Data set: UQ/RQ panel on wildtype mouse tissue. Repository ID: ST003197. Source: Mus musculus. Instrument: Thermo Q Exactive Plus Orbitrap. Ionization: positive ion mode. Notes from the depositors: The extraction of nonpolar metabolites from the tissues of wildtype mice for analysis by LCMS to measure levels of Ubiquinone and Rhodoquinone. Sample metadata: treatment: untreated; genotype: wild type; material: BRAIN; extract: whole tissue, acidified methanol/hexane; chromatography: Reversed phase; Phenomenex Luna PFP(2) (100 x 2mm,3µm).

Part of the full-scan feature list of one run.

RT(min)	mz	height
9.70	786.501	1.4e6
9.70	829.558	1.4e5
9.70	856.592	1.2e5
9.70	764.752	1.2e5
9.71	799.543	1.9e5
9.71	862.524	1.9e5
9.71	834.604	2.6e6
9.71	840.558	2.4e6
9.71	832.590	9.9e5
9.71	812.613	3.4e5
9.71	759.580	1.8e5
9.71	818.579	1.7e5
9.71	789.628	1.6e5
9.71	728.560	2.2e6
9.71	792.981	1.2e6
9.71	793.466	8.9e5
9.71	802.480	5.7e5
9.71	788.637	4.4e5
9.71	828.548	2.5e5
9.71	830.990	2.5e5
9.71	655.563	1.8e5
9.71	722.511	1.6e5
9.71	860.616	1.2e5
9.71	796.587	2.8e6
9.71	752.560	1.2e6
9.71	776.559	8.9e5
9.71	757.595	7.2e5
9.71	859.434	6.9e5
9.71	778.578	6.2e5
9.71	791.015	4.6e5
9.71	755.579	4.5e5
9.71	860.450	4.2e5
9.71	772.554	3.6e5
9.71	806.982	2.3e5
9.71	897.476	2.1e5
9.71	980.372	1.8e5
9.71	852.498	1.8e5
9.71	816.022	1.6e5
9.71	928.777	1.5e5
9.71	810.021	1.4e5
9.71	775.611	1.4e5
9.71	800.519	1.3e5
9.71	843.477	1.3e5
9.71	901.521	2.0e5
9.71	778.013	1.4e5
9.72	814.526	3.7e5
9.72	769.557	3.7e5
9.72	842.977	2.8e5
9.72	802.013	2.1e5
9.72	839.927	1.8e5
9.72	794.490	1.6e5
9.72	745.575	1.4e5
9.72	827.470	1.3e5
9.72	756.591	1.5e6
9.72	820.438	1.2e6
9.72	787.610	4.1e5
9.72	867.450	3.0e5
9.72	792.016	2.5e5
9.72	837.962	2.1e5
9.72	716.558	2.1e5
9.72	829.979	1.7e5
9.72	777.017	1.3e5
9.72	821.440	2.8e6
9.72	821.935	5.2e5
9.72	863.506	4.2e5
9.72	853.487	4.1e5
9.72	803.480	3.8e5
9.72	770.575	3.7e5
9.72	885.472	2.9e5
9.72	892.471	2.6e5
9.72	812.474	2.6e5
9.72	809.006	2.5e5
9.72	789.021	2.3e5
9.72	839.448	1.7e5
9.72	866.462	1.6e5
9.72	790.039	1.5e5
9.72	900.456	1.4e5
9.72	835.468	1.9e5
9.72	899.480	1.6e5
9.72	873.468	1.5e5
9.72	794.990	1.4e5
9.72	745.569	1.3e5
9.72	870.451	1.3e5
9.72	806.985	2.7e5
9.72	812.498	2.6e5
9.72	820.933	1.9e5
9.72	843.975	1.8e5
9.72	882.494	1.7e5
9.72	878.472	1.7e5
9.72	969.363	1.5e5
9.72	909.479	1.2e5
9.72	970.367	3.7e5
9.72	854.485	2.8e5
9.72	813.522	2.8e5
9.72	822.937	2.0e5
9.72	771.581	1.6e5
9.72	798.014	1.6e5
9.73	834.935	2.4e5
9.73	825.456	2.3e5
9.73	886.471	2.1e5
